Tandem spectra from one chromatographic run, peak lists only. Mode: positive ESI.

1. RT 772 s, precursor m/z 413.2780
326.9763[100.0];
116.0574[54.1];
73.0524[49.8];
230.2570[32.8];
250.9803[21.6];
88.0251[21.4];
133.0169[19.7];
301.1481[11.0];
172.1162[10.9];
268.0068[9.4];
212.2477[9.3];
268.9908[9.3];
328.9851[7.6];
399.0222[7.4];
267.0217[7.3];
286.0226[7.1];
267.0006[6.5];
252.9550[6.4];
269.0037[6.4];
118.0500[6.3];
371.1680[6.3];
74.0537[5.7];
268.9820[5.7];
156.1414[5.4];
301.1899[5.0];
97.0746[4.3];
147.0701[4.2];
136.0313[4.1]

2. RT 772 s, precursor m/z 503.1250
281.0601[100.0];
147.0712[56.9];
265.0284[44.1];
326.9763[36.3];
149.0486[35.8];
282.0603[28.5];
248.9934[14.6];
267.0171[13.2];
73.0519[12.7];
266.0262[10.0];
283.0562[7.8];
327.9729[7.1];
207.0451[6.6];
249.9881[6.2];
221.0892[6.0];
341.0270[5.3];
205.0270[4.8];
299.0671[3.9];
148.0801[3.8];
328.9590[3.2];
211.0048[2.8];
302.0692[2.7];
250.9912[2.7];
150.0652[2.5];
324.9998[2.4]

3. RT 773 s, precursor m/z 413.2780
326.9765[100.0];
116.0569[38.6];
73.0510[28.6];
327.9785[26.0];
267.0143[17.3];
230.2537[17.0];
268.9792[12.0];
95.0893[11.0];
151.0294[9.0];
202.2339[8.8];
328.9728[8.5];
413.2742[7.2];
223.1546[7.1];
149.0517[6.5];
88.0263[5.7];
250.9730[5.4];
178.9747[4.8];
184.2106[4.5];
59.9905[4.2];
254.9315[4.2];
211.9599[3.9];
211.1533[3.7];
372.1866[3.5];
252.9720[3.4];
81.0727[3.3];
344.9815[3.3];
172.1252[3.2];
199.0337[3.2]

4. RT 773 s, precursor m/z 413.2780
326.9765[100.0];
88.0241[42.8];
116.0582[36.0];
73.0505[31.2];
327.9736[30.9];
248.9951[15.5];
324.9948[13.9];
268.0161[13.5];
220.2397[11.7];
252.9603[10.2];
328.9851[9.2];
156.1463[7.7];
59.0385[7.5];
74.0598[7.4];
229.9827[5.8];
92.0663[5.7];
116.0885[5.2];
126.1340[5.1];
266.0054[5.1];
207.2163[4.9];
84.0817[4.8];
171.1525[4.8];
201.1785[4.8];
230.2542[4.6];
202.2227[4.2];
171.0832[4.1];
247.1611[4.1];
250.9682[4.1]

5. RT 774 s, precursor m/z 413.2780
326.9748[100.0];
116.0590[28.8];
327.9720[25.1];
250.9710[24.6];
172.1195[14.1];
73.0510[13.3];
251.9678[13.0];
328.9701[9.6];
221.1113[9.4];
211.9730[7.5];
252.9620[7.4];
324.9987[6.8];
88.0246[6.7];
106.0892[6.7];
133.0116[6.3];
268.0037[6.3];
394.3675[6.3];
372.1775[6.1];
390.1687[6.0];
241.2464[5.6];
181.0950[5.4];
83.0952[5.2];
189.0114[5.0];
88.0770[4.9];
192.0726[4.2];
109.0439[4.0];
122.0965[4.0];
143.1036[4.0]

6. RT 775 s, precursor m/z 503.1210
281.0602[100.0];
147.0721[65.6];
326.9766[46.2];
149.0518[38.9];
265.0291[35.9];
282.0581[27.8];
266.0280[24.7];
248.9926[18.3];
283.0559[13.9];
73.0516[13.0];
148.0725[8.1];
327.9743[8.0];
221.0882[7.5];
267.0237[6.7];
461.9700[6.1];
328.9734[5.5];
222.0999[4.9];
299.0695[4.4];
250.9892[3.8];
249.9986[2.8];
268.2940[2.6];
400.9933[2.4];
150.0464[2.2];
463.9628[2.1];
329.9732[2.1];
223.0878[2.1]

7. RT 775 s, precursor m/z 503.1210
281.0604[100.0];
147.0710[43.2];
265.0295[34.9];
326.9739[33.0];
149.0501[26.6];
282.0600[18.1];
266.0286[15.4];
248.9980[13.6];
328.9659[8.3];
283.0580[7.8];
73.0517[6.5];
327.9701[5.7];
462.9397[5.3];
299.0653[4.5];
151.0457[4.1];
267.0275[3.9];
344.9815[3.8];
148.0744[3.6];
341.0299[2.9];
207.0349[2.4];
327.0960[2.3];
150.0474[2.3]

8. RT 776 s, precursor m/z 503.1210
281.0606[100.0];
147.0713[58.1];
326.9745[45.6];
149.0509[32.3];
265.0255[32.2];
282.0561[28.2];
248.9962[21.2];
283.0560[16.7];
148.0712[11.2];
73.0530[11.1];
327.9773[10.7];
249.9960[9.8];
150.0502[8.5];
266.0247[7.4];
267.0220[5.8];
328.9706[5.1];
299.0684[4.3];
250.9928[3.7];
341.0315[3.4];
327.9592[3.3];
190.9969[3.3];
401.0158[3.1];
285.0265[2.9];
300.0667[2.8];
131.0414[2.7];
304.0139[2.7];
325.0021[2.6];
281.1149[2.4]

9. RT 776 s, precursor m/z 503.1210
281.0608[100.0];
147.0711[57.1];
265.0265[39.2];
326.9729[38.5];
149.0511[33.7];
282.0636[19.4];
328.9661[16.4];
248.9980[15.4];
266.0326[14.6];
73.0504[14.1];
283.0571[11.2];
327.9768[10.4];
221.0931[7.5];
249.9962[7.3];
267.0135[7.1];
149.0711[6.3];
324.9956[5.3];
267.0349[4.7];
252.9716[4.6];
399.0164[4.1];
329.9746[4.0];
222.0982[3.3];
150.0485[3.2];
300.0738[3.2];
131.0392[3.1];
240.2406[2.8];
299.0704[2.4];
207.0346[2.4]

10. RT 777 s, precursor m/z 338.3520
83.0901[100.0];
93.0743[91.3];
95.0896[90.2];
97.1053[74.8];
81.0737[69.9];
107.0901[62.7];
79.0576[51.3];
69.0738[48.5];
97.0691[38.8];
121.1058[35.1];
91.0584[34.9];
109.1053[32.7];
111.0850[29.5];
100.0797[28.3];
135.1227[19.8];
67.0577[18.0];
77.0425[17.4];
111.1199[14.6];
85.1048[12.5];
123.1193[10.6];
114.0952[10.4];
149.1382[10.1];
86.1003[9.8];
72.0850[9.5];
83.0531[9.4];
86.0644[9.2];
108.0919[8.8];
71.0897[7.4]

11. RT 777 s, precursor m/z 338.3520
83.0897[100.0];
93.0741[91.5];
97.1053[81.8];
95.0896[79.5];
81.0742[76.8];
69.0738[60.6];
107.0898[58.3];
79.0588[49.9];
121.1060[49.4];
109.1053[42.8];
97.0695[36.1];
111.0846[34.4];
135.1219[30.8];
91.0584[27.1];
77.0426[22.8];
100.0806[21.7];
67.0577[21.3];
114.0954[14.6];
86.0640[13.8];
111.1220[13.5];
125.1028[13.2];
83.0531[11.8];
149.1357[11.7];
72.0861[10.3];
84.0910[10.2];
96.0926[9.9];
86.1004[8.7];
94.0767[7.8]

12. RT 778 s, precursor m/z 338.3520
93.0744[100.0];
83.0899[98.7];
95.0899[94.8];
97.1053[90.9];
81.0739[78.2];
69.0737[67.1];
107.0903[54.2];
79.0578[48.6];
97.0694[47.9];
121.1061[44.3];
135.1227[35.4];
91.0584[33.8];
109.1052[33.6];
111.0848[31.3];
100.0803[30.2];
77.0419[22.7];
67.0584[21.7];
86.0643[17.2];
111.1210[14.3];
125.1007[13.2];
149.1387[12.5];
114.0969[12.5];
83.0534[12.3];
85.1061[9.5];
71.0892[9.4];
123.1228[9.4];
86.1008[9.1];
96.0904[8.6]

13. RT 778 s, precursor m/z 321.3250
248.9976[100.0];
265.0275[76.4];
281.0582[36.8];
95.0890[27.5];
191.0083[20.4];
266.0305[19.2];
73.0514[16.3];
109.1057[16.3];
249.9973[15.6];
250.9947[13.8];
250.9734[12.9];
267.0146[12.6];
205.0274[11.5];
93.0734[10.9];
81.0722[10.7];
207.0368[10.6];
97.1042[7.8];
192.9971[7.6];
282.0607[7.3];
79.0591[6.4];
69.0739[5.2];
74.0522[5.2];
107.0869[4.8];
299.0715[4.4];
252.9552[4.2];
111.0887[4.1];
251.9794[4.1];
121.1082[3.9]

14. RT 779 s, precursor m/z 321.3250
248.9983[100.0];
281.0602[70.8];
265.0291[64.2];
95.0908[27.6];
266.0301[24.3];
93.0749[19.0];
283.0579[17.8];
205.0239[17.6];
83.0900[16.3];
207.0365[16.2];
81.0741[14.6];
250.9928[14.1];
69.0774[13.4];
191.0083[13.0];
109.1062[12.2];
250.0003[11.9];
77.0413[11.2];
250.9707[11.2];
107.0935[10.0];
79.0551[8.7];
97.1058[8.7];
267.0106[8.7];
252.9706[8.4];
67.0587[7.8];
121.1032[6.9];
135.1199[6.6];
282.0567[6.6];
192.9949[6.3]

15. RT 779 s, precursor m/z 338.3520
83.0897[100.0];
93.0739[86.5];
95.0896[85.4];
97.1053[78.3];
81.0739[66.3];
107.0898[62.3];
69.0737[57.7];
79.0583[49.4];
121.1060[41.8];
97.0696[41.5];
135.1223[35.6];
91.0577[28.1];
109.1055[27.1];
100.0803[27.1];
111.0851[26.7];
114.0958[19.9];
77.0428[17.3];
67.0576[15.7];
125.1011[15.6];
86.0637[15.4];
149.1380[14.8];
111.1210[12.6];
83.0532[11.7];
85.1044[10.8];
71.0889[9.1];
123.1225[8.9];
105.0746[8.3];
86.1017[8.2]

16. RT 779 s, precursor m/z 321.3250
248.9947[100.0];
265.0306[51.6];
281.0641[36.5];
266.0284[25.4];
81.0740[18.3];
95.0909[17.1];
93.0739[15.8];
249.9967[15.5];
267.0160[14.7];
282.0601[13.7];
250.9838[12.0];
205.0219[12.0];
79.0598[11.8];
83.0898[10.6];
97.1066[10.4];
109.1061[9.2];
69.0734[8.9];
207.0371[8.5];
191.0110[7.3];
121.1049[6.7];
73.0518[6.1];
107.0913[5.8];
82.0785[5.1];
77.0402[5.0];
252.9598[4.4];
92.0577[4.0];
91.0574[3.9];
105.0757[3.8]

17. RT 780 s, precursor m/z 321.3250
248.9980[100.0];
281.0619[48.1];
265.0272[43.2];
95.0901[37.5];
81.0749[21.7];
97.1067[17.6];
250.9854[17.0];
249.9975[17.0];
79.0592[14.6];
93.0732[14.5];
267.0168[12.1];
109.1047[11.9];
73.0496[11.6];
266.0280[11.2];
191.0072[10.7];
207.0348[10.7];
83.0904[10.5];
91.0586[9.9];
77.0418[9.2];
205.0221[8.8];
107.0914[8.6];
69.0745[7.1];
135.1225[7.1];
96.0758[6.8];
282.0651[6.5];
251.9915[6.2];
121.1070[6.2];
67.0583[5.8]

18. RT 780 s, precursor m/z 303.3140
93.0727[100.0];
248.9973[84.4];
91.0588[83.4];
95.0900[78.7];
265.0283[60.1];
121.1076[56.5];
79.0615[47.9];
77.0424[47.0];
81.0733[43.2];
110.1101[40.8];
135.1215[36.0];
107.0863[27.0];
256.2784[24.8];
98.1044[24.6];
149.1378[22.4];
250.9744[19.6];
105.0733[14.8];
97.1043[13.8];
205.0285[13.8];
67.0592[11.9];
118.0925[11.5];
257.2934[10.3];
132.0970[8.6];
69.0692[8.3];
109.1015[8.3];
65.0418[8.1];
123.0459[8.1];
68.0623[7.9]

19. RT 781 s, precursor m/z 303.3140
91.0582[100.0];
93.0721[92.4];
249.0029[67.6];
205.0253[52.4];
95.0894[50.1];
81.0736[45.0];
121.1068[38.0];
107.0903[35.4];
265.0253[34.9];
88.0806[29.3];
135.1205[26.0];
109.1093[20.6];
77.0438[17.9];
256.2731[15.4];
250.9741[14.9];
105.0775[12.8];
79.0581[12.5];
149.1383[12.0];
249.9921[9.8];
178.1311[9.5];
289.1578[9.5];
78.0480[8.6];
206.0205[8.1];
94.0820[7.4];
203.0069[7.4];
252.9572[7.0];
77.1023[6.3];
78.9908[5.7]

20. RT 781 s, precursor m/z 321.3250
248.9970[100.0];
265.0304[95.7];
281.0589[52.9];
95.0898[48.8];
93.0736[39.1];
81.0744[30.5];
266.0277[26.9];
249.9989[26.6];
205.0231[24.7];
207.0348[22.6];
250.9908[20.7];
109.1070[18.0];
79.0584[17.8];
83.0901[15.9];
69.0749[14.4];
282.0589[14.1];
97.1063[13.7];
97.0704[12.1];
67.0568[11.3];
107.0893[10.2];
77.0436[10.1];
111.1201[9.5];
191.0095[9.4];
135.1223[9.0];
73.0514[9.0];
283.0618[8.2];
91.0582[8.1];
252.9505[7.8]

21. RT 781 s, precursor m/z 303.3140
91.0576[100.0];
93.0743[87.0];
248.9975[60.6];
81.0740[54.1];
77.0422[43.3];
121.1057[39.4];
79.0591[39.0];
107.0893[38.7];
109.1072[35.7];
135.1208[35.2];
95.0878[28.3];
250.9796[21.7];
88.0778[21.0];
67.0527[20.8];
257.2789[18.6];
265.0275[18.6];
92.0568[16.8];
192.9818[15.6];
222.9654[15.0];
118.0909[14.6];
256.2684[14.6];
108.1001[13.9];
105.0710[12.2];
222.9433[10.8];
238.9718[10.8];
252.9580[10.7];
179.0061[8.4];
85.1045[8.2]

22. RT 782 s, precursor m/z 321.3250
248.9973[100.0];
265.0287[75.0];
281.0613[52.4];
81.0735[28.5];
95.0910[26.6];
249.9977[24.0];
83.0907[21.7];
97.1047[20.7];
250.9734[18.7];
93.0738[18.5];
266.0306[18.0];
79.0590[15.4];
109.1059[13.1];
77.0423[12.9];
267.0259[12.7];
69.0740[12.6];
282.0588[10.2];
205.0264[10.2];
207.0422[9.9];
192.9876[9.6];
67.0578[8.5];
121.1059[7.3];
191.0120[7.1];
251.9803[6.5];
251.0010[6.2];
135.1231[5.8];
107.0883[5.7];
283.0599[5.5]

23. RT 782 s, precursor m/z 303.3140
248.9973[100.0];
91.0591[92.2];
93.0744[82.6];
79.0583[77.4];
109.1073[62.7];
121.1039[61.8];
107.0883[48.4];
95.0898[41.7];
135.1223[39.3];
77.0425[32.2];
88.0792[29.2];
81.0747[29.0];
265.0286[27.7];
205.0205[26.3];
249.9968[25.9];
256.2637[21.6];
223.9413[18.8];
178.9712[16.3];
212.2397[14.5];
162.1035[13.2];
115.0623[13.0];
80.0616[12.1];
260.0757[12.1];
83.0923[11.8];
118.0919[11.6];
269.0181[11.4];
122.1092[10.9];
257.2834[10.7]

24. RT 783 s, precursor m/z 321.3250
248.9966[100.0];
265.0285[58.4];
281.0602[39.3];
267.0160[17.0];
266.0282[15.8];
95.0892[14.5];
81.0733[13.2];
79.0592[13.0];
282.0623[12.8];
249.9959[11.7];
73.0511[11.5];
250.9706[11.5];
191.0103[11.4];
93.0743[9.2];
205.0249[9.0];
207.0361[8.9];
250.9969[7.5];
107.0900[7.4];
97.1041[7.0];
83.0888[5.1];
67.0583[4.9];
109.1063[4.7];
192.9880[4.7];
192.0132[4.6];
91.0588[4.4];
223.0378[3.6];
69.0748[3.4];
121.1073[3.4]

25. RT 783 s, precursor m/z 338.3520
83.0896[100.0];
93.0742[77.4];
95.0899[77.4];
97.1055[70.0];
81.0739[62.4];
69.0740[54.0];
79.0582[47.4];
107.0898[46.8];
121.1060[41.2];
97.0695[39.0];
109.1060[33.9];
135.1219[30.3];
111.0849[26.8];
91.0588[25.5];
100.0797[23.7];
77.0431[20.1];
114.0960[16.4];
86.0640[14.4];
67.0582[14.2];
111.1213[13.4];
125.1015[13.3];
149.1390[9.9];
71.0903[8.7];
96.0920[8.4];
85.1061[8.4];
86.1005[7.7];
83.0536[7.2];
72.0849[6.8]

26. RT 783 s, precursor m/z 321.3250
248.9963[100.0];
265.0287[66.6];
281.0598[50.0];
249.9980[25.6];
250.9756[17.3];
205.0223[16.8];
250.9950[16.0];
266.0291[14.0];
207.0406[13.3];
93.0747[12.3];
191.0076[10.5];
95.0920[9.2];
192.9858[9.0];
282.0594[8.8];
267.0100[8.8];
83.0900[7.2];
81.0756[6.5];
79.0603[6.1];
107.0908[6.0];
251.9838[6.0];
73.0501[5.8];
267.0349[5.7];
192.0111[5.6];
69.0729[5.3];
97.1073[5.0];
210.9990[4.8];
109.1049[4.7];
91.0583[4.5]

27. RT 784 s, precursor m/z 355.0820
250.9770[100.0];
73.0507[96.7];
267.0086[70.2];
268.9948[46.9];
252.9616[32.6];
268.0084[17.1];
222.9448[11.7];
254.9428[10.4];
251.9770[10.2];
240.9571[8.4];
285.0244[7.5];
223.9456[6.3];
324.9795[6.2];
253.9600[5.3];
88.0258[5.2];
243.0199[5.2];
116.0571[4.9];
207.0045[4.4];
99.0646[4.2];
101.0462[4.2];
256.9209[4.2];
97.0484[4.0];
253.9421[3.9];
113.0803[3.8];
226.9172[3.4];
124.1214[3.3];
74.0475[3.2];
74.0558[3.2]

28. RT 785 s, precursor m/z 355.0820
250.9753[100.0];
267.0090[83.2];
73.0506[67.7];
252.9580[32.7];
269.0028[23.4];
251.9762[21.5];
222.9444[21.5];
253.9629[20.8];
268.0087[20.8];
252.9739[10.3];
207.0027[7.6];
75.0478[6.2];
223.9539[6.1];
254.9588[6.1];
254.9301[5.8];
178.9690[5.7];
270.9833[5.0];
324.9949[4.8];
224.9211[4.3];
74.0498[4.2];
88.0254[4.0];
269.9950[3.6];
224.9418[3.1];
192.9882[2.9];
285.0197[2.9];
287.9034[2.6];
111.0635[2.5];
251.0276[2.4]

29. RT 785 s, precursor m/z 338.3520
83.0898[100.0];
95.0898[88.3];
97.1055[76.2];
93.0738[75.9];
69.0742[61.7];
81.0739[59.0];
107.0901[56.7];
97.0684[48.4];
79.0583[48.3];
121.1058[41.9];
135.1217[35.5];
100.0793[31.2];
111.0848[29.1];
109.1054[23.4];
77.0415[23.0];
91.0584[22.8];
114.0967[16.0];
86.0650[14.5];
71.0904[14.2];
67.0574[13.7];
85.1054[13.4];
72.0846[13.1];
83.0529[11.3];
98.1077[11.1];
84.0909[10.5];
149.1388[10.3];
55.0584[9.6];
123.1224[9.0]

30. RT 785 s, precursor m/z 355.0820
250.9752[100.0];
267.0078[78.7];
73.0504[68.8];
252.9605[37.2];
268.9924[28.0];
251.9787[13.6];
268.0085[13.2];
222.9413[12.7];
254.9333[12.3];
74.0505[7.8];
207.0000[5.4];
285.0185[5.1];
269.9856[3.2];
253.9527[3.1];
253.9660[2.5];
75.0470[2.5];
237.9524[2.1];
251.0750[2.1];
240.9552[2.0]
